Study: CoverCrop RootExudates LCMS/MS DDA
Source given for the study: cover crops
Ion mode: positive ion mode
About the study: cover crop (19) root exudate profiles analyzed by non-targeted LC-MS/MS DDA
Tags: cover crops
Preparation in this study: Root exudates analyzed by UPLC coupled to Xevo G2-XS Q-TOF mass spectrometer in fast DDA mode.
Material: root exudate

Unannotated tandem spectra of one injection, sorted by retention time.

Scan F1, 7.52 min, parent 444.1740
m/z 101.066 : 53; 103.090 : 45; 125.103 : 42; 157.104 : 42; 220.116 : 83; 220.129 : 67; 225.082 : 57; 233.157 : 60; 257.238 : 82; 258.111 : 48; 261.151 : 52; 265.068 : 50; 269.155 : 40; 281.856 : 50; 305.097 : 70; 353.191 : 72; 363.150 : 42; 380.219 : 45; 386.168 : 42; 398.147 : 42; 426.207 : 47; 444.172 : 100.

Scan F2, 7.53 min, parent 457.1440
m/z 97.065 : 6; 121.068 : 7; 135.138 : 6; 149.026 : 7; 149.131 : 6; 159.119 : 6; 171.110 : 10; 177.090 : 7; 204.107 : 6; 245.083 : 6; 274.178 : 11; 274.194 : 31; 275.199 : 8; 305.160 : 6; 306.140 : 7; 307.155 : 16; 331.204 : 6; 351.146 : 100; 352.140 : 10; 380.220 : 7; 383.175 : 7; 417.157 : 8.

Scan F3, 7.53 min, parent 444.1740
m/z 158.092 : 67; 211.115 : 61; 215.165 : 47; 218.863 : 55; 220.133 : 79; 227.153 : 35; 237.137 : 85; 241.118 : 37; 249.088 : 33; 257.098 : 39; 258.224 : 40; 293.157 : 33; 293.253 : 36; 321.950 : 56; 326.182 : 39; 329.130 : 33; 335.226 : 33; 385.159 : 76; 387.151 : 37; 403.206 : 100; 404.162 : 35; 427.176 : 44.

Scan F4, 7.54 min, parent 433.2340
m/z 131.032 : 41; 134.061 : 36; 159.005 : 58; 241.043 : 53; 245.170 : 70; 249.129 : 37; 269.149 : 100; 271.071 : 81; 278.186 : 62; 291.070 : 36; 292.129 : 38; 297.131 : 45; 305.093 : 48; 307.136 : 44; 332.242 : 38; 347.124 : 47; 359.689 : 37; 374.172 : 40; 389.258 : 38; 393.144 : 48; 402.044 : 48; 416.270 : 62.

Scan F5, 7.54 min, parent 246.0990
m/z 93.070 : 3; 102.957 : 4; 105.078 : 4; 106.074 : 5; 107.062 : 5; 121.097 : 3; 122.957 : 5; 124.088 : 31; 133.104 : 4; 152.990 : 8; 159.094 : 3; 159.984 : 3; 190.096 : 8; 190.115 : 3; 200.148 : 4; 202.131 : 4; 215.085 : 4; 219.133 : 12; 230.097 : 41; 231.105 : 100; 232.101 : 5; 232.112 : 19.

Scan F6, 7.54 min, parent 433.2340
m/z 107.088 : 51; 141.026 : 41; 172.108 : 51; 191.058 : 74; 196.082 : 47; 201.057 : 43; 206.052 : 73; 221.152 : 80; 232.088 : 47; 237.119 : 51; 262.102 : 55; 271.109 : 43; 272.978 : 43; 300.179 : 45; 314.173 : 57; 321.241 : 47; 326.285 : 45; 352.259 : 43; 355.086 : 65; 392.175 : 63; 407.092 : 67; 433.229 : 100.

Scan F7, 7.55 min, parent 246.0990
m/z 68.052 : 5; 107.065 : 4; 119.081 : 6; 124.086 : 33; 131.082 : 7; 142.076 : 6; 148.088 : 7; 149.062 : 7; 165.111 : 4; 174.112 : 7; 191.998 : 4; 201.054 : 4; 204.104 : 8; 216.089 : 5; 217.085 : 5; 228.236 : 6; 230.100 : 47; 231.097 : 34; 231.107 : 100; 231.119 : 41; 232.106 : 6; 232.116 : 7.

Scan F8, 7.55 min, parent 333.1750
m/z 79.053 : 38; 93.069 : 38; 109.076 : 62; 120.087 : 40; 121.093 : 73; 126.053 : 54; 138.136 : 78; 160.895 : 43; 182.106 : 38; 193.051 : 40; 206.127 : 38; 211.113 : 48; 217.133 : 100; 221.079 : 40; 224.213 : 49; 227.113 : 48; 249.076 : 40; 272.066 : 41; 274.165 : 57; 315.193 : 70; 315.286 : 79; 327.105 : 40.

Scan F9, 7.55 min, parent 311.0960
m/z 85.066 : 58; 91.057 : 40; 105.079 : 54; 107.091 : 55; 109.105 : 44; 124.115 : 34; 153.075 : 79; 153.092 : 35; 155.077 : 60; 167.117 : 40; 169.100 : 40; 170.945 : 41; 183.060 : 52; 187.059 : 38; 211.094 : 69; 229.099 : 100; 229.109 : 36; 231.122 : 41; 237.114 : 35; 239.127 : 40; 239.141 : 45; 294.223 : 67.

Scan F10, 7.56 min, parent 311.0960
m/z 79.058 : 55; 81.076 : 98; 99.082 : 45; 100.113 : 39; 107.047 : 70; 109.098 : 67; 110.107 : 98; 121.065 : 53; 123.084 : 66; 131.964 : 45; 133.108 : 50; 138.065 : 44; 166.165 : 39; 173.041 : 39; 185.106 : 44; 235.064 : 41; 248.076 : 61; 252.170 : 53; 254.023 : 77; 265.191 : 100; 275.161 : 58; 294.232 : 54.

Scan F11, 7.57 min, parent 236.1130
m/z 89.012 : 6; 93.068 : 6; 104.967 : 7; 107.052 : 11; 110.980 : 6; 117.083 : 8; 133.036 : 6; 134.045 : 12; 137.099 : 7; 143.076 : 6; 150.975 : 7; 151.012 : 9; 158.105 : 7; 165.068 : 15; 206.097 : 12; 208.110 : 10; 220.891 : 7; 221.121 : 100; 221.135 : 28; 222.111 : 7; 222.121 : 13; 236.116 : 10.

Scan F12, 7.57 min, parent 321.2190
m/z 125.100 : 76; 145.103 : 24; 148.969 : 21; 167.124 : 43; 173.052 : 29; 175.146 : 22; 195.085 : 32; 195.116 : 91; 195.155 : 54; 219.183 : 36; 219.205 : 22; 222.130 : 24; 235.130 : 25; 236.078 : 31; 263.166 : 39; 275.263 : 25; 277.233 : 54; 303.244 : 100; 303.258 : 59; 304.157 : 22; 306.119 : 58; 321.221 : 81.

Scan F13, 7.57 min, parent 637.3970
m/z 87.036 : 28; 209.088 : 41; 261.144 : 28; 291.170 : 35; 315.171 : 29; 359.145 : 27; 359.206 : 35; 374.226 : 31; 381.179 : 38; 432.216 : 36; 505.251 : 36; 513.693 : 38; 514.977 : 29; 529.857 : 29; 564.132 : 58; 593.116 : 29; 597.100 : 28; 597.129 : 33; 597.911 : 29; 604.346 : 34; 604.814 : 100; 619.462 : 28.

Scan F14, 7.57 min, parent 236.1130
m/z 94.077 : 11; 133.035 : 11; 135.051 : 9; 135.121 : 5; 136.943 : 6; 152.057 : 6; 159.117 : 6; 163.114 : 5; 165.074 : 18; 180.090 : 8; 206.093 : 7; 207.076 : 11; 208.116 : 8; 219.105 : 11; 220.114 : 28; 221.109 : 15; 221.123 : 100; 222.132 : 6; 234.127 : 8.

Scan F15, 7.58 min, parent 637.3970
m/z 209.134 : 27; 220.108 : 48; 283.065 : 38; 284.095 : 25; 321.170 : 27; 325.180 : 33; 387.191 : 27; 396.077 : 35; 416.155 : 26; 452.143 : 33; 490.068 : 27; 498.168 : 28; 546.548 : 100; 555.781 : 26; 556.169 : 50; 572.277 : 56; 595.137 : 27; 597.284 : 30; 603.231 : 39; 608.319 : 31; 619.303 : 26; 622.308 : 36.

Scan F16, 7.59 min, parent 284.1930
m/z 83.089 : 30; 97.101 : 12; 97.105 : 16; 100.106 : 21; 100.112 : 29; 100.118 : 23; 107.084 : 28; 107.088 : 59; 111.080 : 11; 124.112 : 100; 124.121 : 42; 125.044 : 19; 125.096 : 35; 135.087 : 14; 149.126 : 10; 149.135 : 15; 152.108 : 78; 152.118 : 21; 153.091 : 12; 203.118 : 20; 243.038 : 13; 266.186 : 13.

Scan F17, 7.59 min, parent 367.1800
m/z 80.053 : 45; 111.047 : 86; 113.064 : 38; 119.089 : 48; 137.062 : 65; 142.096 : 47; 177.083 : 45; 177.101 : 63; 178.174 : 42; 206.122 : 42; 207.097 : 100; 227.180 : 43; 249.111 : 57; 265.113 : 52; 273.190 : 43; 287.204 : 45; 289.227 : 52; 312.358 : 43; 321.183 : 71; 321.262 : 53; 332.230 : 42; 350.160 : 45.

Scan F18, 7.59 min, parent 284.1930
m/z 79.057 : 13; 93.072 : 15; 95.089 : 9; 98.095 : 11; 98.102 : 14; 100.078 : 9; 100.113 : 20; 100.120 : 28; 107.084 : 33; 124.115 : 81; 125.097 : 11; 125.118 : 20; 152.108 : 100; 153.106 : 9; 156.085 : 18; 160.087 : 9; 174.125 : 8; 224.206 : 11; 234.098 : 11; 240.182 : 21; 266.159 : 9; 266.187 : 8.

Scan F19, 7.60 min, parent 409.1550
m/z 207.108 : 10; 210.162 : 7; 212.090 : 6; 220.119 : 6; 221.102 : 10; 257.081 : 11; 279.134 : 8; 322.171 : 6; 325.127 : 9; 325.143 : 30; 336.793 : 17; 343.689 : 6; 359.719 : 9; 364.165 : 6; 368.158 : 6; 369.179 : 10; 369.194 : 48; 369.210 : 36; 373.200 : 100; 374.207 : 14; 381.158 : 9; 382.157 : 8.

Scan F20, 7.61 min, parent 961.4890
m/z 69.068 : 1; 334.249 : 1; 361.264 : 2; 415.225 : 1; 423.203 : 4; 441.293 : 1; 498.111 : 1; 514.176 : 1; 579.935 : 2; 653.390 : 2; 657.749 : 2; 664.519 : 1; 717.235 : 2; 770.951 : 2; 774.251 : 1; 889.447 : 1; 900.749 : 1; 933.669 : 3; 936.161 : 1; 939.350 : 2; 957.802 : 1; 961.479 : 100.

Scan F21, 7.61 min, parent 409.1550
m/z 100.121 : 17; 178.164 : 18; 187.107 : 23; 209.128 : 11; 210.152 : 23; 281.150 : 20; 284.127 : 11; 299.169 : 12; 306.246 : 12; 322.207 : 14; 324.200 : 12; 325.131 : 22; 325.145 : 49; 364.284 : 16; 369.189 : 26; 369.206 : 40; 373.198 : 100; 373.216 : 28; 374.202 : 40; 381.160 : 23; 381.651 : 11; 409.150 : 16.

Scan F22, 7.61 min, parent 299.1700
m/z 95.093 : 2; 117.076 : 2; 119.083 : 2; 130.077 : 3; 131.083 : 3; 145.102 : 100; 146.104 : 7; 147.115 : 2; 197.131 : 4; 197.144 : 4; 284.179 : 4.

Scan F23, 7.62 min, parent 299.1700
m/z 91.059 : 2; 115.056 : 4; 119.088 : 5; 130.074 : 2; 130.079 : 4; 138.038 : 3; 143.086 : 2; 145.102 : 100; 146.105 : 2; 146.113 : 3; 147.116 : 8; 148.126 : 2; 159.115 : 4; 169.106 : 3; 197.137 : 8; 211.153 : 4; 238.172 : 2; 240.175 : 2; 253.197 : 5; 281.213 : 3; 282.228 : 3; 284.178 : 7.

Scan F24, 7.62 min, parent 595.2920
m/z 105.073 : 51; 182.156 : 51; 227.132 : 51; 245.118 : 49; 272.125 : 49; 318.169 : 61; 334.089 : 51; 381.195 : 71; 385.152 : 51; 386.171 : 55; 409.206 : 49; 421.242 : 88; 435.186 : 100; 447.092 : 65; 458.296 : 59; 459.194 : 51; 506.856 : 51; 509.219 : 55; 513.236 : 61; 537.335 : 69; 557.246 : 59; 569.293 : 53.

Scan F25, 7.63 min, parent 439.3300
m/z 93.071 : 30; 95.087 : 38; 119.085 : 37; 121.103 : 55; 123.119 : 36; 133.101 : 25; 145.101 : 39; 149.134 : 26; 159.117 : 39; 161.137 : 100; 173.136 : 47; 175.151 : 29; 201.165 : 38; 215.181 : 30; 215.188 : 26; 219.175 : 45; 227.179 : 43; 245.192 : 65; 259.221 : 32; 299.241 : 27; 421.341 : 33; 421.362 : 35.

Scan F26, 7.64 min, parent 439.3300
m/z 93.068 : 38; 95.087 : 77; 107.093 : 50; 119.086 : 38; 121.102 : 71; 135.116 : 70; 139.111 : 41; 147.115 : 49; 149.132 : 52; 159.116 : 80; 173.133 : 48; 175.153 : 75; 177.163 : 43; 187.147 : 39; 189.165 : 46; 201.164 : 52; 215.181 : 100; 245.193 : 80; 267.218 : 38; 381.317 : 54; 421.342 : 60; 422.358 : 43.

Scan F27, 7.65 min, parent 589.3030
m/z 153.091 : 9; 157.085 : 24; 157.092 : 7; 171.101 : 25; 213.110 : 17; 213.124 : 6; 227.128 : 100; 365.196 : 12; 379.208 : 11; 383.206 : 65; 397.221 : 19; 398.227 : 13; 401.218 : 70; 402.223 : 10; 415.235 : 31; 535.300 : 16; 536.295 : 6; 553.305 : 21; 553.325 : 11; 554.311 : 11; 571.304 : 13; 571.327 : 13.

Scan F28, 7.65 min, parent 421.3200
m/z 95.088 : 29; 111.119 : 38; 119.085 : 68; 121.106 : 35; 133.101 : 48; 133.106 : 26; 137.136 : 32; 144.105 : 28; 149.140 : 51; 159.120 : 85; 171.011 : 35; 173.136 : 28; 175.108 : 38; 175.147 : 39; 177.160 : 25; 187.149 : 45; 189.166 : 56; 201.162 : 100; 201.176 : 47; 215.176 : 81; 228.194 : 30; 257.198 : 30.

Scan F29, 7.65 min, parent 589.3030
m/z 125.091 : 10; 125.099 : 8; 157.084 : 7; 171.102 : 53; 213.112 : 40; 214.118 : 11; 227.132 : 100; 228.136 : 11; 245.140 : 8; 326.300 : 8; 383.209 : 59; 397.222 : 40; 401.216 : 78; 402.217 : 16; 402.234 : 10; 415.233 : 42; 535.291 : 30; 553.289 : 9; 553.310 : 37; 554.306 : 7; 571.306 : 15; 571.331 : 7.

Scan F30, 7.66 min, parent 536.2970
m/z 292.187 : 100; 292.199 : 27; 293.192 : 6; 348.215 : 19; 348.234 : 4; 349.228 : 4; 387.275 : 5.

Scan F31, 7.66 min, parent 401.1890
m/z 55.062 : 21; 83.085 : 63; 97.100 : 23; 111.088 : 36; 125.098 : 100; 157.084 : 21; 157.092 : 19; 171.105 : 16; 189.020 : 25; 207.132 : 27; 275.127 : 25; 297.156 : 16; 297.171 : 32; 314.184 : 18; 339.128 : 36; 355.203 : 30; 355.216 : 22; 355.263 : 21; 360.214 : 18; 361.206 : 38; 361.253 : 20; 401.188 : 61.

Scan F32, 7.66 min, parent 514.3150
m/z 100.110 : 4; 152.108 : 100; 153.095 : 2; 153.115 : 7; 170.118 : 10; 171.101 : 9; 227.126 : 8; 245.140 : 18; 246.149 : 2; 252.196 : 44; 253.195 : 6; 253.208 : 3; 270.210 : 8; 326.235 : 12; 496.332 : 5.

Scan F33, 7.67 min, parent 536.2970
m/z 292.188 : 100; 293.199 : 7; 348.216 : 27; 349.215 : 5.

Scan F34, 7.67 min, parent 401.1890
m/z 93.070 : 33; 131.089 : 20; 137.141 : 16; 144.989 : 29; 148.110 : 17; 157.047 : 19; 209.179 : 19; 214.072 : 16; 225.125 : 17; 231.181 : 27; 234.119 : 22; 240.207 : 26; 264.205 : 17; 281.184 : 17; 283.124 : 21; 297.168 : 31; 297.178 : 20; 326.273 : 24; 341.201 : 32; 355.206 : 100; 355.224 : 44; 356.211 : 58.

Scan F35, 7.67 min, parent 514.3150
m/z 98.098 : 2; 100.115 : 2; 107.088 : 2; 124.113 : 7; 152.108 : 100; 153.107 : 4; 153.115 : 4; 170.116 : 8; 170.125 : 6; 171.103 : 8; 227.125 : 10; 227.136 : 9; 245.141 : 19; 252.198 : 54; 253.196 : 5; 253.208 : 4; 270.205 : 6; 326.232 : 10; 496.325 : 6; 497.334 : 2.

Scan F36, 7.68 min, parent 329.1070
m/z 83.084 : 23; 90.977 : 19; 93.070 : 38; 107.082 : 17; 133.072 : 22; 133.100 : 21; 146.105 : 19; 154.003 : 23; 157.109 : 19; 173.109 : 23; 190.865 : 17; 197.057 : 20; 201.046 : 17; 202.086 : 17; 238.045 : 20; 242.129 : 20; 255.082 : 20; 269.166 : 23; 286.185 : 18; 288.035 : 19; 288.144 : 17; 312.271 : 100.

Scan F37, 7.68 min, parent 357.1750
m/z 81.068 : 28; 111.081 : 31; 120.998 : 42; 122.030 : 33; 143.087 : 31; 151.114 : 28; 151.154 : 40; 162.964 : 29; 171.088 : 44; 181.091 : 35; 229.198 : 31; 234.885 : 36; 235.095 : 29; 244.061 : 39; 276.148 : 44; 281.165 : 51; 302.160 : 32; 316.178 : 31; 325.678 : 32; 339.294 : 58; 340.201 : 42; 357.173 : 100.

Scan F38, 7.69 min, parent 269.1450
m/z 93.073 : 77; 95.085 : 47; 107.086 : 88; 108.092 : 31; 109.104 : 89; 121.102 : 44; 123.117 : 53; 149.020 : 34; 157.060 : 32; 160.042 : 35; 181.161 : 69; 186.063 : 28; 189.125 : 63; 200.114 : 44; 212.147 : 37; 224.104 : 31; 226.175 : 28; 241.050 : 32; 241.197 : 41; 251.161 : 100; 252.180 : 32; 254.197 : 60.

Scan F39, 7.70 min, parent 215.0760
m/z 77.040 : 16; 91.050 : 17; 91.056 : 11; 91.061 : 12; 105.035 : 19; 115.054 : 15; 128.063 : 87; 129.072 : 49; 137.059 : 12; 141.070 : 100; 141.079 : 17; 142.080 : 16; 143.086 : 25; 153.072 : 22; 154.072 : 20; 154.079 : 66; 154.089 : 16; 155.084 : 22; 159.083 : 10; 169.103 : 30; 169.111 : 9; 179.092 : 9.

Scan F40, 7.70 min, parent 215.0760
m/z 77.039 : 8; 81.070 : 21; 81.076 : 9; 91.054 : 44; 105.035 : 30; 105.078 : 9; 115.054 : 20; 127.055 : 8; 128.062 : 64; 129.065 : 11; 129.072 : 17; 141.069 : 100; 141.079 : 19; 142.078 : 27; 143.079 : 8; 143.087 : 26; 153.074 : 26; 154.078 : 90; 155.078 : 8; 169.102 : 35; 179.086 : 11; 182.075 : 12.

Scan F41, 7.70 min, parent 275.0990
m/z 77.040 : 11; 105.034 : 100; 106.037 : 5; 129.067 : 2; 137.061 : 12; 141.073 : 3; 143.087 : 6; 154.079 : 2; 169.101 : 9; 170.106 : 3; 173.062 : 5; 187.111 : 3; 197.096 : 3; 215.108 : 4.

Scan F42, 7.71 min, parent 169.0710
m/z 77.036 : 2; 91.053 : 4; 115.055 : 44; 116.063 : 2; 127.056 : 5; 128.061 : 35; 129.070 : 6; 129.077 : 5; 141.069 : 54; 142.071 : 5; 152.062 : 21; 153.070 : 100; 154.077 : 71; 155.078 : 4; 155.088 : 2.

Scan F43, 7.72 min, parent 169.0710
m/z 91.057 : 6; 115.054 : 37; 116.057 : 3; 116.065 : 3; 116.072 : 4; 127.051 : 4; 128.064 : 38; 129.068 : 19; 129.076 : 8; 130.081 : 2; 141.070 : 55; 142.075 : 6; 152.061 : 23; 152.071 : 5; 153.070 : 100; 154.078 : 64; 155.081 : 7.

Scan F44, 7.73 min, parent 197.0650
m/z 115.054 : 15; 115.061 : 10; 128.059 : 15; 128.065 : 28; 129.078 : 10; 141.071 : 96; 141.081 : 15; 142.078 : 18; 152.063 : 22; 153.074 : 91; 154.080 : 98; 155.084 : 12; 165.069 : 12; 167.089 : 16; 169.113 : 11; 178.076 : 42; 178.089 : 17; 179.086 : 75; 180.082 : 11; 181.068 : 80; 182.072 : 100; 183.078 : 14.

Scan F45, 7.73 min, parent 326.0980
m/z 105.036 : 55; 129.075 : 11; 157.045 : 14; 169.100 : 7; 170.105 : 8; 171.087 : 7; 173.056 : 59; 201.096 : 9; 209.090 : 9; 215.107 : 18; 225.065 : 7; 226.046 : 7; 243.104 : 8; 244.127 : 6; 253.055 : 100; 254.062 : 8; 266.104 : 8; 280.110 : 10; 281.049 : 7; 296.119 : 20; 309.254 : 10; 313.084 : 12.

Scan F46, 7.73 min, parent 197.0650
m/z 91.059 : 24; 115.062 : 20; 128.066 : 25; 129.071 : 18; 130.074 : 12; 141.070 : 100; 152.071 : 28; 153.071 : 35; 153.077 : 14; 154.075 : 42; 154.086 : 33; 155.084 : 42; 165.073 : 29; 166.077 : 12; 169.106 : 21; 179.086 : 54; 181.066 : 97; 182.069 : 40; 182.078 : 52; 182.101 : 16; 182.114 : 20; 183.081 : 39.

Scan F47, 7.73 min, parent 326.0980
m/z 97.109 : 25; 105.034 : 87; 105.042 : 26; 135.045 : 23; 135.080 : 15; 143.043 : 24; 156.098 : 15; 171.119 : 35; 173.052 : 86; 173.065 : 35; 215.105 : 20; 215.113 : 14; 241.080 : 14; 245.055 : 14; 253.056 : 100; 253.065 : 45; 254.058 : 19; 257.119 : 22; 266.094 : 15; 281.039 : 14; 285.116 : 19; 296.115 : 21.

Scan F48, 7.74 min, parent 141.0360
m/z 98.068 : 2; 100.076 : 5; 115.054 : 100; 116.054 : 4; 116.062 : 16; 127.058 : 4; 139.054 : 4; 139.066 : 5.

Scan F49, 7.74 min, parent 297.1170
m/z 81.066 : 33; 83.089 : 60; 112.119 : 41; 113.099 : 40; 130.162 : 40; 137.099 : 47; 140.921 : 100; 151.007 : 38; 183.106 : 34; 189.038 : 37; 202.180 : 45; 207.072 : 48; 208.059 : 40; 211.156 : 41; 224.022 : 34; 228.175 : 33; 237.140 : 45; 247.082 : 48; 255.154 : 34; 256.160 : 45; 262.154 : 67; 280.209 : 84.

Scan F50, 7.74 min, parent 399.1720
m/z 148.047 : 13; 164.045 : 59; 172.117 : 16; 189.050 : 15; 223.058 : 14; 238.006 : 16; 239.212 : 17; 251.126 : 13; 264.110 : 13; 267.115 : 23; 283.115 : 28; 283.127 : 29; 289.198 : 15; 297.129 : 37; 297.159 : 33; 327.143 : 24; 328.137 : 20; 335.173 : 15; 343.136 : 100; 359.220 : 33; 365.282 : 20; 381.228 : 13.

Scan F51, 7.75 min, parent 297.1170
m/z 83.084 : 22; 93.076 : 100; 95.086 : 37; 97.073 : 23; 109.066 : 26; 135.119 : 43; 140.931 : 34; 148.078 : 26; 156.969 : 23; 181.100 : 24; 194.098 : 28; 214.917 : 56; 215.103 : 33; 227.060 : 31; 231.090 : 26; 253.178 : 25; 261.087 : 23; 268.263 : 57; 279.137 : 57; 279.212 : 55; 280.205 : 83; 291.148 : 23.

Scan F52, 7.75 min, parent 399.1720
m/z 140.009 : 12; 155.073 : 24; 193.040 : 20; 267.124 : 37; 268.144 : 38; 271.060 : 13; 283.109 : 30; 283.121 : 63; 284.202 : 13; 293.096 : 28; 297.126 : 26; 297.137 : 27; 325.140 : 33; 327.146 : 45; 343.140 : 100; 343.164 : 13; 358.205 : 26; 359.103 : 20; 359.184 : 16; 359.207 : 14; 359.227 : 17; 368.308 : 23.

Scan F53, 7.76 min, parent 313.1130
m/z 71.088 : 23; 84.965 : 39; 98.026 : 29; 134.088 : 34; 135.116 : 61; 142.084 : 64; 144.088 : 34; 163.160 : 59; 183.128 : 24; 185.111 : 23; 189.121 : 25; 193.142 : 47; 194.116 : 24; 199.094 : 25; 203.110 : 35; 209.052 : 23; 226.093 : 27; 233.196 : 24; 253.159 : 100; 261.120 : 27; 269.213 : 24; 296.206 : 41.

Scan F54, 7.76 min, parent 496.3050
m/z 124.109 : 7; 124.115 : 17; 152.109 : 100; 153.111 : 13; 170.116 : 7; 171.099 : 4; 227.118 : 4; 227.129 : 10; 228.133 : 9; 252.197 : 47; 252.216 : 11; 253.195 : 7; 254.208 : 17; 254.225 : 9; 255.212 : 8; 255.221 : 5; 270.205 : 5; 278.093 : 4; 329.141 : 5; 438.277 : 4; 465.167 : 5; 479.343 : 4.

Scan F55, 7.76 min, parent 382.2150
m/z 123.044 : 6; 148.069 : 4; 152.150 : 10; 181.069 : 4; 210.076 : 5; 210.158 : 5; 215.146 : 9; 218.093 : 100; 218.124 : 7; 218.146 : 6; 229.196 : 5; 255.053 : 5; 272.210 : 9; 277.173 : 4; 296.225 : 5; 300.172 : 56; 300.203 : 19; 301.116 : 5; 301.178 : 7; 301.188 : 6; 301.206 : 6; 323.261 : 5.

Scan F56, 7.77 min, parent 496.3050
m/z 124.112 : 5; 124.122 : 10; 138.088 : 3; 152.109 : 100; 153.088 : 4; 153.111 : 14; 227.129 : 11; 241.150 : 4; 252.193 : 31; 254.211 : 44; 254.221 : 11; 255.215 : 9; 270.205 : 7; 324.056 : 4; 326.965 : 3; 337.069 : 3; 395.216 : 3; 400.487 : 3; 417.258 : 4; 422.129 : 4; 479.190 : 6; 496.298 : 5.

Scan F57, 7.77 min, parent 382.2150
m/z 67.053 : 7; 110.081 : 17; 141.967 : 5; 151.117 : 5; 153.003 : 6; 193.117 : 5; 198.153 : 12; 215.133 : 6; 218.093 : 100; 219.091 : 7; 219.104 : 10; 263.166 : 17; 284.155 : 6; 300.171 : 89; 300.207 : 11; 301.223 : 11; 330.171 : 11; 338.306 : 11; 341.211 : 5; 364.326 : 5; 365.206 : 7; 365.282 : 16.

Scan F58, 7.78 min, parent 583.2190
m/z 189.147 : 25; 225.077 : 33; 241.181 : 23; 247.059 : 29; 261.079 : 75; 269.730 : 22; 303.125 : 48; 304.163 : 23; 345.144 : 91; 359.158 : 36; 366.174 : 26; 367.198 : 29; 422.197 : 24; 437.255 : 24; 524.970 : 25; 537.287 : 23; 543.144 : 100; 547.326 : 33; 551.211 : 28; 557.880 : 30; 565.239 : 40; 565.381 : 68.

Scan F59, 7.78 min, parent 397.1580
m/z 97.105 : 5; 110.036 : 9; 143.047 : 6; 143.090 : 5; 165.063 : 7; 211.010 : 5; 211.093 : 14; 219.138 : 5; 220.115 : 8; 273.163 : 10; 282.119 : 6; 283.121 : 9; 310.175 : 7; 313.210 : 5; 315.139 : 6; 315.242 : 10; 327.152 : 6; 329.138 : 7; 338.112 : 6; 357.158 : 9; 357.208 : 100; 380.199 : 6.

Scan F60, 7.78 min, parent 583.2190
m/z 202.098 : 18; 244.861 : 16; 253.118 : 20; 265.112 : 46; 289.140 : 16; 320.039 : 51; 335.262 : 16; 346.151 : 29; 359.155 : 100; 360.155 : 18; 360.178 : 79; 417.243 : 26; 443.312 : 16; 456.325 : 20; 469.306 : 18; 477.144 : 18; 484.140 : 21; 501.183 : 20; 526.230 : 23; 537.208 : 40; 543.150 : 39; 543.186 : 32.

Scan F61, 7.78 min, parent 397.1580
m/z 110.043 : 8; 125.029 : 7; 148.119 : 9; 151.123 : 8; 173.127 : 8; 201.150 : 8; 202.134 : 9; 202.154 : 9; 225.122 : 16; 233.077 : 9; 263.059 : 8; 270.126 : 9; 287.199 : 8; 301.216 : 10; 310.669 : 9; 314.160 : 8; 339.183 : 21; 351.223 : 8; 356.226 : 11; 357.120 : 11; 357.206 : 100; 357.234 : 15.

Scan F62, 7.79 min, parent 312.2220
m/z 83.084 : 4; 93.069 : 2; 98.094 : 2; 98.100 : 3; 100.109 : 5; 100.117 : 5; 107.086 : 6; 121.102 : 6; 124.114 : 3; 149.131 : 6; 149.139 : 8; 166.160 : 100; 167.165 : 9; 194.154 : 61; 195.159 : 5; 285.141 : 2.

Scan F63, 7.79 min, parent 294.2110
m/z 93.072 : 8; 95.087 : 5; 96.081 : 8; 98.092 : 9; 107.086 : 10; 109.104 : 7; 114.100 : 5; 121.103 : 7; 123.118 : 10; 131.053 : 5; 131.087 : 5; 149.133 : 21; 161.095 : 5; 164.128 : 5; 166.161 : 100; 175.120 : 7; 201.055 : 10; 213.025 : 7; 232.134 : 5; 254.153 : 5; 281.148 : 6; 294.214 : 14.
